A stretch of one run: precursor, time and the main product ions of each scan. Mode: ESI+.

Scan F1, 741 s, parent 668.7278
196.145=155
200.145=48
210.138=999
211.140=73
214.070=118
228.113=297
314.216=57
328.198=51
377.189=43
413.191=43
441.263=111
442.263=68
455.288=48
541.259=259
542.281=101
555.213=78
556.303=68
640.289=119

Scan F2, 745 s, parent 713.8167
210.120=202
228.139=39
441.254=42
541.331=61
640.372=71
668.354=999
669.312=287
670.438=32
696.304=47

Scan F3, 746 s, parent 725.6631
251.184=47
277.182=48
313.278=212
405.308=143
417.317=154
418.320=86
423.268=127
435.293=999
436.318=237
453.261=627
453.914=45
454.262=147
689.478=38
690.576=60
695.247=116
707.463=172
708.151=53
708.547=46

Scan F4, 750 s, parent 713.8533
210.125=193
211.148=33
228.070=53
441.263=49
541.323=74
640.332=53
668.353=999
669.355=336
670.340=58
696.377=44

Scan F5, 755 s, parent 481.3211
277.223=36
283.110=87
285.174=70
355.209=999
356.198=192
357.202=268
417.268=34
435.324=335
436.294=73
461.248=41
462.271=56
463.282=53
465.253=65

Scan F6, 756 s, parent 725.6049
251.169=49
277.139=31
399.261=84
405.303=130
417.307=136
423.293=158
435.296=999
436.273=267
452.812=31
453.283=653
454.238=157
695.165=47
695.486=31
696.470=44
706.462=42
707.409=150
707.830=52
708.120=64

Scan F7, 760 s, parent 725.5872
251.135=62
263.244=55
399.306=51
405.264=186
417.275=125
418.314=94
423.261=177
424.351=75
435.266=999
436.303=274
453.243=686
454.251=156
676.971=40
695.242=76
696.138=61
706.966=112
707.322=112
708.055=83

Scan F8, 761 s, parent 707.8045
295.202=103
350.206=149
399.285=212
405.228=177
417.286=595
418.302=200
435.290=999
436.276=242
453.297=171
578.242=143
579.226=135
587.494=117
631.411=148
671.475=136
689.206=361
689.457=320
690.350=384
705.362=304

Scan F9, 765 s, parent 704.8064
232.165=131
250.123=45
350.180=992
351.185=169
364.181=44
368.185=124
477.277=285
478.303=70
577.285=999
578.299=251
579.271=38
591.329=47

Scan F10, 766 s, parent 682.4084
200.154=77
210.140=999
211.125=98
224.167=35
228.124=370
229.064=37
328.173=74
455.314=197
456.258=50
473.102=31
555.289=399
556.267=97
654.410=101
655.364=32
676.283=137
677.371=145
678.346=34
679.347=30

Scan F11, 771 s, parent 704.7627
232.122=212
250.158=32
350.151=974
351.186=183
352.206=33
364.211=81
368.159=149
477.262=268
478.184=46
577.262=999
578.232=236
579.288=41
591.264=39

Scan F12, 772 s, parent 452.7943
172.193=63
184.191=50
310.334=122
312.357=999
313.349=220

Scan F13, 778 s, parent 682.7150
200.146=53
210.140=999
211.121=83
228.117=398
229.149=71
455.261=246
456.240=59
472.926=40
473.194=31
555.213=288
555.377=50
556.287=149
654.095=38
654.384=74

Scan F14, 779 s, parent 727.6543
210.149=197
228.178=92
435.242=51
453.296=65
454.383=37
455.292=46
555.292=57
556.259=33
682.340=999
683.332=258

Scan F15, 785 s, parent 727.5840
210.147=237
211.118=33
228.118=72
435.325=191
436.279=60
453.273=104
455.257=62
555.285=53
682.371=999
683.326=253
707.332=63
708.344=32

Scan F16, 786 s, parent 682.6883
210.129=999
211.196=57
224.170=49
228.122=477
328.236=48
424.259=52
455.285=214
456.196=52
473.202=75
501.457=56
555.331=297
556.311=115
645.273=50
646.429=47
662.401=48
664.289=70
665.270=87
666.311=48

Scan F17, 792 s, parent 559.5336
239.010=44
395.324=31
439.330=999
440.306=269
455.306=46
479.326=284
480.273=92

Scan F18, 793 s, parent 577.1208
232.110=353
262.993=111
349.157=591
435.845=129
439.362=157
455.310=999
456.330=408
457.360=109
463.282=891
464.191=249
476.151=105
495.240=469
496.212=165
557.446=198
558.380=164
559.335=124
560.376=131
575.332=685

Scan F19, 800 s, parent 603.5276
239.044=32
483.338=999
484.310=240
523.315=271
524.338=53

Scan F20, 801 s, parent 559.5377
282.305=51
353.140=36
391.298=63
395.382=52
434.329=56
439.361=999
440.361=242
441.363=46
453.147=43
479.290=322
480.288=94
513.291=51
515.137=43
523.137=38
540.416=40
540.645=35
541.206=48
551.867=61

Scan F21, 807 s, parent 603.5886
413.727=35
422.224=32
439.426=39
483.376=999
484.322=316
523.339=218
524.352=100
561.289=45
568.373=32
584.303=47
585.391=47
586.322=38
601.377=40

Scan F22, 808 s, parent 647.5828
527.360=999
528.324=262
529.317=65
567.300=106

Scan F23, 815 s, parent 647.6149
291.114=40
347.191=31
385.205=82
441.235=120
442.303=39
527.328=999
528.341=318
529.351=65
567.401=107
568.355=49
591.305=92
601.320=38
603.216=31
628.321=39
629.284=97

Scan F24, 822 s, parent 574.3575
259.239=95
276.262=169
277.236=74
280.275=178
281.159=57
294.181=44
376.309=98
394.386=47
455.208=34
495.271=39
510.453=58
511.471=44
526.502=34
527.396=33
538.471=525
539.512=219
556.481=999
557.454=326

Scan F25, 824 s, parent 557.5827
276.302=246
277.142=100
280.253=244
371.376=96
378.282=999
378.765=330
379.194=301
429.308=93
430.334=96
439.312=298
510.414=137
515.218=128
516.225=146
520.393=200
521.353=125
538.476=692
539.345=422
540.380=356

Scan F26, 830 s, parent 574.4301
259.232=137
263.229=33
276.306=137
277.259=87
280.263=275
281.268=52
376.341=103
394.268=97
510.530=44
511.503=38
526.433=48
538.516=576
539.461=226
544.481=34
556.459=999
557.467=384

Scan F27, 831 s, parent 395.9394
241.165=94
251.146=288
253.184=90
269.177=419
270.193=98
271.201=147
283.266=88
293.208=306
294.235=120
307.193=231
308.197=89
311.205=999
312.228=305
325.233=200
335.227=82
337.222=70
377.276=926
378.273=194

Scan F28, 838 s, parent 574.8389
259.296=118
276.245=139
280.279=270
281.180=35
298.225=36
340.245=37
376.260=108
394.249=56
395.233=41
455.322=40
538.526=624
539.469=233
540.458=35
556.489=999
557.514=400
558.431=64

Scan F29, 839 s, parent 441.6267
148.104=121
219.107=148
233.183=153
235.103=122
283.052=140
297.111=142
315.140=215
337.153=197
340.349=151
345.232=317
346.252=188
353.230=139
357.267=133
384.395=241
405.326=162
422.413=999
423.265=950
424.226=292

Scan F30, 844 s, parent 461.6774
197.053=462
200.147=504
255.044=346
305.106=424
337.083=816
382.209=425
391.216=615
399.115=672
405.171=387
414.379=632
417.198=371
419.172=393
424.289=532
425.928=450
443.326=879
444.168=999
445.294=920
446.199=478

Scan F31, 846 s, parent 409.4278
147.125=112
162.067=140
173.106=139
175.114=100
189.173=98
190.017=187
191.019=102
217.078=117
229.031=94
267.093=98
269.112=100
283.126=477
285.182=999
311.169=92
339.157=427
340.157=151
391.300=629
392.278=157

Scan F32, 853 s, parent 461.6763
163.164=270
255.130=542
277.106=299
305.119=884
311.168=572
311.364=641
312.236=362
337.074=961
377.160=988
415.183=338
417.238=729
418.200=249
425.023=325
439.346=284
442.307=428
443.227=684
444.381=739
445.281=999

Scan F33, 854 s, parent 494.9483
255.153=170
270.323=999
271.324=68
283.110=326
394.396=124
395.275=78
409.254=73
413.363=143
421.272=121
433.327=81
449.251=138
453.210=105
466.485=88
475.278=162
476.325=222
477.276=84
478.210=144
478.370=99

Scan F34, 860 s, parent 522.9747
268.222=53
269.286=31
270.314=873
271.307=143
296.343=31
298.331=999
299.374=196

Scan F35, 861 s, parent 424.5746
296.320=113
350.344=145
360.409=44
396.401=46
406.345=999
407.343=243
408.368=36

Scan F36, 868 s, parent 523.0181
255.147=78
270.339=700
283.164=56
296.351=70
298.315=999
315.142=95
365.152=50
394.159=59
453.195=79
463.322=71
465.276=115
476.394=56
477.247=88
496.470=48
503.296=53
504.537=50
505.191=69
506.173=55

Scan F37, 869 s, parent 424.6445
128.120=30
195.088=41
350.340=81
378.450=45
396.382=121
405.393=79
406.368=999
407.288=281
408.265=40

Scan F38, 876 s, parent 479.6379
168.897=123
195.099=95
197.118=999
209.960=94
239.077=296
283.083=135
323.053=155
324.320=181
339.151=89
353.112=330
448.364=85
457.669=106
460.385=122
461.186=204
462.342=88
463.117=82
472.310=89
477.290=83

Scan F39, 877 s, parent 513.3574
197.100=172
255.086=362
256.242=252
283.192=513
327.112=741
351.012=191
427.397=139
467.258=329
473.354=194
473.930=180
477.263=148
479.319=242
494.130=169
494.422=156
495.302=999
496.285=160
497.272=150
511.312=139

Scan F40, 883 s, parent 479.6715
197.052=999
217.035=305
239.026=276
337.184=207
355.151=168
366.349=263
419.231=335
421.287=367
434.342=210
435.152=318
435.652=172
439.147=199
451.322=166
457.356=188
458.274=265
461.179=341
463.040=166
463.342=386

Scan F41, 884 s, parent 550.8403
239.141=37
283.151=54
287.143=30
297.182=41
298.333=999
299.342=174
300.023=43
341.138=92
343.141=44
357.006=31
393.162=43
461.306=48
465.268=57
491.362=66
503.271=30
532.458=78
533.329=80
535.364=558

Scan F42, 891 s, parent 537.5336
197.094=118
213.071=69
255.117=999
256.092=104
491.363=232
492.424=55
512.741=31

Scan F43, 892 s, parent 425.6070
125.084=163
146.053=208
199.991=152
205.097=161
242.116=219
269.144=134
282.032=231
286.184=219
298.277=165
356.293=328
391.397=167
396.276=191
397.275=159
403.272=133
406.388=999
407.321=800
408.286=774
409.313=414

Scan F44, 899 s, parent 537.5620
197.113=94
213.115=105
255.068=999
256.153=133
491.301=34
497.232=124
518.344=53

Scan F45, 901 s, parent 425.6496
173.049=95
189.110=124
191.042=264
207.118=148
239.153=99
247.212=91
255.111=115
291.185=91
324.264=96
366.365=117
381.315=161
389.244=162
391.237=268
397.116=109
406.244=256
407.223=999
408.322=197
409.266=836

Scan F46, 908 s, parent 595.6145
213.082=43
255.131=285
271.127=179
313.148=999
314.186=142

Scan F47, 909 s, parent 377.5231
157.101=309
159.099=430
171.125=363
183.134=120
185.134=151
197.115=309
211.105=155
237.164=171
250.131=123
251.164=768
252.170=239
253.148=414
283.142=183
293.148=999
294.191=186
307.202=190
335.202=108
358.249=134

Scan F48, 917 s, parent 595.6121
255.141=298
256.165=50
271.059=161
272.132=35
313.148=999
314.200=114
577.171=50

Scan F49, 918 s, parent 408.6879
143.088=214
170.041=308
188.075=999
190.096=271
268.103=295
283.134=554
284.148=338
296.166=805
298.178=268
350.175=276
351.206=319
363.301=308
364.280=757
365.269=378
366.262=490
380.283=253
390.321=829
391.281=337

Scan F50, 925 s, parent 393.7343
134.086=36
199.116=77
211.122=85
225.107=34
251.148=88
252.148=32
253.173=42
267.110=191
268.128=999
269.186=382
270.158=39
283.195=37
309.179=64
323.304=41
335.235=138
336.228=55
375.259=62

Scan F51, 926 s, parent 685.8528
377.241=303
389.178=269
405.053=203
433.053=210
467.148=246
471.209=158
497.428=155
515.355=999
555.147=160
561.334=202
619.557=259
630.312=321
640.403=440
647.461=161
651.241=165
665.301=220
669.207=368
681.334=225

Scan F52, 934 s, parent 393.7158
134.160=104
199.054=106
209.078=71
211.101=82
213.126=65
241.153=56
251.104=121
265.216=63
267.123=270
268.144=999
269.156=385
270.180=52
283.149=54
291.198=82
309.184=47
323.358=69
335.239=190
375.303=118

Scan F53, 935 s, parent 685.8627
266.991=337
341.151=317
356.212=301
429.171=286
429.367=330
429.971=291
430.274=339
467.181=296
612.269=462
613.398=248
640.279=999
640.930=405
641.331=820
649.327=464
651.344=268
667.430=357
668.373=275
669.512=333

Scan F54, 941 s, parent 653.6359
271.117=100
297.210=45
313.129=234
314.084=51
317.165=430
318.261=96
319.190=125
329.126=183
371.207=999
372.212=201
373.224=235
374.280=64
440.037=31
473.386=42
541.366=33
635.210=42
636.492=34
640.959=72

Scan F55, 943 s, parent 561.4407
183.125=45
185.046=999
186.086=277
304.240=55
325.271=148
326.265=132
362.147=50
371.240=47
393.131=298
400.303=89
418.996=62
480.240=57
493.339=99
505.430=53
514.022=59
517.286=80
519.117=53
543.116=65

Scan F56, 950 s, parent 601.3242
317.200=42
349.149=729
350.149=104
393.316=97
415.074=42
459.324=153
483.310=87
545.418=69
561.242=120
581.404=36
582.439=61
584.353=31
599.318=999

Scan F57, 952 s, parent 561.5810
185.079=383
319.199=371
361.164=572
389.078=183
391.085=202
393.109=999
406.209=210
445.334=193
476.241=175
500.429=270
515.121=622
517.077=374
517.332=283
517.562=170
532.242=205
542.350=184
543.348=514
545.321=327

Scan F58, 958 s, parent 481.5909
283.134=31
325.180=241
355.200=999
356.241=205
357.207=76
453.262=70
465.238=47

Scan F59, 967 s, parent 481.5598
177.021=100
230.740=145
239.083=161
283.102=999
296.991=138
308.259=90
325.264=160
355.183=603
356.109=204
378.274=95
381.397=104
383.335=102
409.993=112
444.303=137
454.428=115
462.291=275
463.257=134
465.148=270

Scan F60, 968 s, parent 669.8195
353.172=326
355.149=147
371.209=137
391.241=111
413.180=779
414.214=111
465.277=411
466.272=158
552.287=158
577.383=197
585.366=109
609.425=999
610.368=150
632.209=261
633.283=176
652.179=117
653.456=104
654.369=364

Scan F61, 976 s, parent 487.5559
161.108=77
164.991=67
247.084=54
256.022=72
305.138=174
315.113=106
316.116=148
367.316=80
371.336=43
408.241=53
429.480=87
440.210=112
441.163=120
445.244=999
446.248=215
447.234=83
469.221=100
471.266=49

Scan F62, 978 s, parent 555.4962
303.835=74
323.303=104
327.148=117
328.142=66
371.252=127
385.460=71
439.209=68
461.381=225
477.249=90
510.085=65
519.358=999
520.358=238
535.964=87
536.880=105
537.277=79
538.976=118
539.523=75
540.396=104

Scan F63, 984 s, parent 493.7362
269.050=126
381.227=999
382.253=222

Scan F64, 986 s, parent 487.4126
176.905=119
297.053=72
305.051=357
306.992=79
315.010=69
345.802=64
359.084=62
373.272=152
383.053=79
440.241=57
441.277=180
442.155=83
442.331=93
445.205=999
446.187=71
447.245=124
469.148=142
471.149=65

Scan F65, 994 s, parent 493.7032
239.063=192
243.991=157
268.272=137
269.179=174
338.147=175
381.235=999
382.190=228
397.084=104
416.741=201
427.335=202
430.304=127
436.337=130
447.272=316
449.154=133
450.240=101
462.333=154
474.379=190
475.522=188

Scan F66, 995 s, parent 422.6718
134.084=496
135.045=40
148.119=84
195.102=121
210.084=50
296.218=108
322.275=95
323.166=32
336.228=999
337.254=381
338.284=134
350.277=87
351.145=37
366.159=35
377.090=65
407.356=36

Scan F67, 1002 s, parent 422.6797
120.112=36
134.108=301
148.124=107
195.072=41
296.219=85
322.234=71
323.226=47
336.267=999
337.244=386
338.187=44
350.276=123
351.269=67
377.175=32

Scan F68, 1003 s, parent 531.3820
211.100=193
233.084=169
234.076=241
267.147=147
280.272=175
315.147=173
323.147=218
349.107=999
359.090=256
448.397=184
473.429=185
485.330=253
489.320=547
490.291=314
491.294=208
512.512=456
513.064=229
514.437=259

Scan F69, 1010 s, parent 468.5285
240.065=475
283.109=380
300.134=533
308.313=999
309.333=649
324.273=565
337.172=677
339.209=411
350.385=782
352.387=825
368.314=687
380.364=969
381.286=361
422.166=365
433.192=514
438.259=476
450.245=526
451.342=589

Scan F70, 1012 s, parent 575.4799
238.865=334
323.321=310
340.263=330
385.181=526
393.173=946
394.088=336
455.275=999
456.444=399
495.291=572
517.257=404
538.422=481
539.522=364
549.241=370
552.616=320
556.451=793
557.358=466
558.286=612
564.866=381

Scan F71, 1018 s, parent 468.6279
283.193=428
299.166=160
308.315=522
337.129=159
339.026=217
340.258=251
341.256=196
354.401=232
355.052=393
368.298=263
380.310=999
381.347=602
410.405=296
414.286=209
422.403=422
426.339=399
451.168=311
467.117=209

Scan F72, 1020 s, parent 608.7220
339.148=619
345.084=653
355.029=422
389.678=509
439.428=527
467.176=887
519.434=722
522.326=638
529.418=850
541.209=498
545.241=520
548.001=820
551.235=999
567.179=547
590.133=623
590.435=445
590.738=559
602.460=786

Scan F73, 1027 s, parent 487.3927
154.053=41
182.084=86
206.147=49
244.137=118
283.240=45
305.105=287
306.113=87
314.991=57
331.178=41
334.241=66
341.147=145
369.303=43
395.334=50
407.116=77
433.272=90
441.303=47
445.207=999
446.183=288

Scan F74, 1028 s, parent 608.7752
177.108=422
187.053=598
297.209=747
354.844=657
355.051=600
394.366=699
433.180=902
435.264=715
457.272=438
498.334=452
509.303=456
529.476=523
540.119=519
560.366=504
571.022=528
573.425=576
581.304=529
589.277=999

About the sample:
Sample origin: Fungi
Mass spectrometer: amaZon X
Preparation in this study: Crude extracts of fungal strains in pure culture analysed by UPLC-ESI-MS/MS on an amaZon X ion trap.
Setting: root endosphere isolate
Material: crude extract of pure fungal culture
Method: UPLC-ESI-MS/MS, amaZon X
Project: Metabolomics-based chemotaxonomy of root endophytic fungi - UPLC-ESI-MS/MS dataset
